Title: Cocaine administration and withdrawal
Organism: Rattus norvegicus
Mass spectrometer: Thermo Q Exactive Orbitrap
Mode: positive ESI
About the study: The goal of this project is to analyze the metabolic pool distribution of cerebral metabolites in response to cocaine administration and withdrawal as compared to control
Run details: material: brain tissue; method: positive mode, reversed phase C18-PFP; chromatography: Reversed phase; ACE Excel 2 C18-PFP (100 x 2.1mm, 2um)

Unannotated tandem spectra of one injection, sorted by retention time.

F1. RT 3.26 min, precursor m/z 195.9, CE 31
[163.9, 100]; [177.0, 5]; [178.1, 5]

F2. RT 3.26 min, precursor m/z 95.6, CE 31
[67.2, 100]; [68.3, 5]; [78.1, 7]

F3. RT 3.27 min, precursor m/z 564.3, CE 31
[547.2, 100]

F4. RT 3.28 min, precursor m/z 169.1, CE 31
[141.1, 18]; [150.1, 65]; [151.1, 100]

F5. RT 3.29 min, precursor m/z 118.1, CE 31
[72.1, 100]

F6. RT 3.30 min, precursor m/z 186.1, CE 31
[110.1, 68]; [111.2, 9]; [123.2, 24]; [125.1, 4]; [126.1, 7]
[127.2, 5]; [138.2, 6]; [139.1, 23]; [140.1, 17]; [141.1, 8]
[143.1, 7]; [149.1, 11]; [150.5, 5]; [151.2, 9]; [153.1, 8]
[154.1, 8]; [157.1, 17]; [158.2, 6]; [167.1, 100]; [168.3, 56]
[169.1, 85]; [170.1, 20]

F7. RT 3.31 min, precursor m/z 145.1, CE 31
[85.1, 100]; [86.2, 7]; [98.1, 5]; [99.2, 13]; [101.0, 6]
[103.2, 4]; [126.2, 5]; [127.1, 81]

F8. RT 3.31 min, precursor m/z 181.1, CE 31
[133.2, 58]; [134.1, 100]; [135.1, 30]; [149.0, 44]; [152.1, 8]
[153.1, 5]; [162.1, 7]; [163.1, 17]

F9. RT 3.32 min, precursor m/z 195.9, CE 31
[163.9, 100]; [177.1, 5]; [178.1, 6]

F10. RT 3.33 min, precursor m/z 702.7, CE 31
[416.2, 4]; [563.2, 5]; [621.3, 13]; [639.0, 7]; [644.5, 6]
[660.9, 9]; [668.6, 10]; [670.4, 5]; [671.5, 25]; [672.2, 12]
[673.4, 6]; [674.2, 6]; [677.0, 5]; [677.7, 100]; [686.2, 34]
[690.6, 6]; [691.3, 8]

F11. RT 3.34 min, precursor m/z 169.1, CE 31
[137.0, 5]; [141.2, 7]; [150.1, 73]; [151.1, 100]

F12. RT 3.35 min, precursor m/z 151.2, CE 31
[93.2, 5]; [107.1, 60]; [109.1, 13]; [122.1, 6]; [123.1, 100]
[124.1, 12]; [131.1, 6]; [132.1, 11]; [133.1, 13]

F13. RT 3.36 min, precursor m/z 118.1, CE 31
[72.1, 100]

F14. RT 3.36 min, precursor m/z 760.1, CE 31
[270.2, 8]; [330.2, 13]; [333.2, 10]; [387.2, 48]; [388.3, 9]
[535.5, 10]; [583.4, 52]; [584.4, 20]; [594.1, 100]; [595.0, 12]
[649.1, 28]; [650.0, 9]; [658.1, 36]; [686.3, 14]; [693.1, 8]
[696.3, 10]; [701.3, 52]; [702.0, 45]; [741.9, 12]; [742.5, 15]
[743.1, 10]; [751.0, 17]

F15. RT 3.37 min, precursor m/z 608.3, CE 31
[591.2, 100]

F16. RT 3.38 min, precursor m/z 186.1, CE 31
[110.1, 25]; [123.2, 9]; [139.1, 6]; [151.2, 4]; [157.1, 6]
[167.0, 100]; [168.3, 32]; [169.1, 36]; [170.0, 9]

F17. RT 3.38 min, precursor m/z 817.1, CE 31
[270.2, 16]; [319.2, 70]; [330.2, 19]; [387.2, 55]; [429.4, 15]
[447.2, 37]; [583.4, 93]; [584.4, 26]; [594.1, 32]; [648.9, 15]
[649.5, 21]; [658.1, 33]; [696.4, 20]; [731.6, 18]; [749.9, 19]
[758.4, 66]; [759.1, 100]; [760.5, 18]; [783.4, 15]; [798.8, 16]
[799.5, 38]; [800.1, 65]

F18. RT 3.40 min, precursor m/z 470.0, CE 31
[396.1, 100]; [397.2, 18]; [423.1, 16]; [424.2, 6]; [451.2, 11]
[452.1, 18]; [453.2, 5]

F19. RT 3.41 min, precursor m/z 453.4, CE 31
[209.1, 12]; [210.2, 4]; [226.2, 6]; [336.3, 7]; [435.4, 100]
[436.4, 29]

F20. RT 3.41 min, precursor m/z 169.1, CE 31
[123.2, 4]; [137.0, 10]; [141.1, 6]; [150.1, 79]; [151.1, 100]

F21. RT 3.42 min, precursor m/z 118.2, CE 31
[72.1, 100]

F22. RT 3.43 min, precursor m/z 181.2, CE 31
[133.1, 54]; [134.1, 100]; [135.1, 31]; [136.2, 4]

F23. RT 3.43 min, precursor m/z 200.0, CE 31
[74.2, 13]; [100.1, 6]; [111.1, 6]; [124.1, 4]; [125.1, 12]
[139.2, 4]; [153.4, 6]; [154.1, 54]; [157.1, 4]; [167.0, 7]
[181.1, 28]; [182.1, 100]; [183.2, 40]

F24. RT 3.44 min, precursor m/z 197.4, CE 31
[124.0, 100]; [152.2, 5]; [165.2, 5]; [170.2, 4]; [179.1, 17]
[180.1, 20]; [181.1, 7]

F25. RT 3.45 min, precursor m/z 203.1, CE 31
[156.1, 8]; [159.1, 100]; [160.2, 16]; [168.1, 4]; [184.2, 9]
[185.1, 24]; [186.0, 13]

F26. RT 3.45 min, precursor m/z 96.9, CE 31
[55.1, 12]; [56.4, 6]; [68.9, 73]; [79.1, 100]; [97.0, 7]

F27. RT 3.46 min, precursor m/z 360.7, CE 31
[197.6, 13]; [219.3, 13]; [259.0, 13]; [262.9, 12]; [290.3, 13]
[293.4, 11]; [298.2, 12]; [300.5, 12]; [303.2, 24]; [312.4, 55]
[313.2, 100]; [314.2, 62]; [315.0, 14]; [316.2, 35]; [317.2, 26]
[328.1, 20]; [331.2, 13]; [333.1, 15]; [337.7, 13]; [341.2, 50]
[342.3, 75]; [343.2, 63]

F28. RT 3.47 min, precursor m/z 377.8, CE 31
[134.3, 39]; [135.3, 48]; [151.2, 19]; [241.2, 20]; [242.0, 19]
[243.1, 34]; [268.3, 31]; [269.3, 29]; [270.3, 25]; [315.3, 17]
[332.2, 41]; [333.3, 54]; [334.1, 58]; [335.2, 21]; [345.2, 37]
[349.0, 18]; [358.1, 18]; [359.2, 56]; [360.3, 100]; [361.1, 93]
[369.1, 29]; [378.2, 22]

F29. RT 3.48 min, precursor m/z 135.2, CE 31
[89.1, 100]; [107.1, 7]; [117.0, 9]; [135.2, 21]

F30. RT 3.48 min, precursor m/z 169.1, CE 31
[137.0, 7]; [141.1, 7]; [150.2, 58]; [151.1, 100]

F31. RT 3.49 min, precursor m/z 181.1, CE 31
[132.3, 5]; [133.2, 65]; [134.1, 100]; [135.1, 23]

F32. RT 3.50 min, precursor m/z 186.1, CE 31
[110.1, 59]; [111.1, 15]; [123.2, 20]; [125.1, 4]; [126.1, 8]
[129.0, 6]; [138.2, 5]; [139.1, 17]; [140.1, 10]; [141.1, 5]
[143.0, 7]; [149.1, 6]; [151.1, 13]; [153.1, 9]; [154.0, 7]
[157.2, 22]; [158.2, 6]; [167.1, 100]; [168.2, 45]; [169.0, 94]
[170.1, 17]

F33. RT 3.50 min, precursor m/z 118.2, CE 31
[72.1, 100]

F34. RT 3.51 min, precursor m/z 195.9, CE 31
[151.1, 5]; [163.3, 23]; [164.0, 100]; [167.0, 5]; [177.1, 11]
[178.1, 10]

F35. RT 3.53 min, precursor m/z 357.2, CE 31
[340.2, 100]; [348.6, 90]

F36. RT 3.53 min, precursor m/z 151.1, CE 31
[93.2, 8]; [107.1, 100]; [109.1, 21]; [122.3, 10]; [123.1, 90]
[124.2, 9]; [131.1, 9]; [132.1, 13]; [133.1, 20]

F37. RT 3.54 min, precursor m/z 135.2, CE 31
[73.2, 5]; [89.2, 100]; [107.1, 11]; [117.1, 6]

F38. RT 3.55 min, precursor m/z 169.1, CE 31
[123.2, 5]; [137.0, 9]; [141.1, 9]; [150.1, 73]; [151.1, 100]

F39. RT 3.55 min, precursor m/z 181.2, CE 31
[133.2, 57]; [134.1, 100]; [135.1, 24]; [149.0, 28]; [163.1, 6]

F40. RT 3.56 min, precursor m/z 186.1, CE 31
[110.1, 70]; [111.1, 7]; [123.1, 21]; [125.1, 6]; [126.1, 8]
[138.4, 5]; [139.1, 14]; [140.1, 10]; [141.1, 7]; [143.1, 8]
[149.1, 9]; [150.3, 6]; [151.2, 16]; [153.0, 8]; [154.0, 8]
[157.1, 22]; [158.2, 10]; [167.1, 100]; [168.2, 46]; [169.0, 85]
[170.0, 18]

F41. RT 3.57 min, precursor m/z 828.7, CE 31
[647.4, 5]; [687.9, 5]; [708.0, 27]; [712.5, 9]; [753.2, 40]
[781.4, 53]; [798.5, 5]; [799.1, 5]; [800.2, 6]; [803.2, 100]
[812.4, 29]

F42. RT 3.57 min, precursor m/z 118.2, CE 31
[72.1, 100]

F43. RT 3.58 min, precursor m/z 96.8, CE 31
[55.2, 41]; [67.0, 12]; [69.2, 93]; [79.1, 100]; [97.1, 10]

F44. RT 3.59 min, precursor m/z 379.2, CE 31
[244.1, 4]; [245.2, 6]; [362.1, 89]; [362.9, 5]; [370.6, 100]

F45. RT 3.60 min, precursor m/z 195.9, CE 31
[163.2, 8]; [164.0, 100]; [177.1, 5]; [178.1, 6]

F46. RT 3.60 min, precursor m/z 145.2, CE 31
[85.1, 100]; [86.1, 8]; [98.2, 4]; [99.1, 11]; [101.1, 5]
[103.2, 5]; [126.3, 6]; [127.1, 79]

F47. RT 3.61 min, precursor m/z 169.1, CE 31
[123.2, 5]; [137.0, 9]; [141.1, 10]; [150.2, 85]; [151.1, 100]

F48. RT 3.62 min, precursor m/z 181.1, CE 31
[133.2, 60]; [134.1, 100]; [135.1, 21]; [149.0, 24]; [162.1, 5]
[163.1, 6]

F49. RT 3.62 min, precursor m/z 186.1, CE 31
[110.1, 58]; [111.1, 6]; [123.2, 20]; [125.1, 6]; [126.1, 9]
[138.3, 5]; [139.1, 13]; [140.1, 10]; [141.1, 7]; [143.1, 7]
[144.0, 8]; [149.1, 8]; [151.2, 13]; [153.1, 7]; [154.0, 9]
[157.1, 17]; [158.1, 10]; [159.2, 5]; [167.1, 90]; [168.2, 50]
[169.0, 100]; [170.1, 12]

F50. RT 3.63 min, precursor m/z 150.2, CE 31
[107.1, 58]; [121.0, 22]; [122.2, 18]; [123.1, 100]; [130.1, 8]
[131.1, 62]; [132.1, 80]; [133.1, 33]; [150.2, 13]

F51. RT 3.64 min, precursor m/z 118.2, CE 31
[72.1, 100]

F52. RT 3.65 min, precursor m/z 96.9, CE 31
[55.2, 58]; [67.1, 13]; [68.0, 5]; [69.1, 91]; [79.1, 100]
[97.2, 7]

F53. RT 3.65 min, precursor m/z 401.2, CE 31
[384.2, 100]; [392.7, 93]

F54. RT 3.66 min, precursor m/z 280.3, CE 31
[207.2, 6]; [219.3, 5]; [234.2, 100]; [235.2, 16]; [236.2, 7]

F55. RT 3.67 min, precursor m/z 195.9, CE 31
[151.0, 4]; [163.4, 13]; [164.0, 100]; [177.1, 8]; [178.1, 9]

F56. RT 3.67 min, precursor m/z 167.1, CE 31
[107.1, 6]; [120.1, 26]; [121.1, 15]; [123.1, 7]; [125.2, 5]
[135.0, 100]; [138.1, 10]; [139.1, 10]; [148.3, 5]; [149.1, 39]
[150.2, 40]; [152.8, 5]

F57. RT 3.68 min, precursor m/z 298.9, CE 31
[149.2, 7]; [150.1, 100]; [212.1, 6]; [280.2, 5]

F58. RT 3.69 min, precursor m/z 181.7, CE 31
[133.2, 46]; [134.1, 100]; [135.1, 37]; [136.1, 5]; [149.0, 7]
[150.1, 4]; [163.1, 4]

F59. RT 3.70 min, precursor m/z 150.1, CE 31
[122.2, 14]; [123.2, 7]; [130.1, 14]; [131.1, 95]; [132.1, 100]
[133.2, 15]; [150.1, 21]

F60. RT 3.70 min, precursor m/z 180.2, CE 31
[59.2, 4]; [119.2, 10]; [121.2, 16]; [132.2, 8]; [133.1, 75]
[134.1, 100]; [135.1, 20]; [151.1, 4]; [152.2, 7]; [161.1, 78]
[162.1, 36]; [163.1, 53]
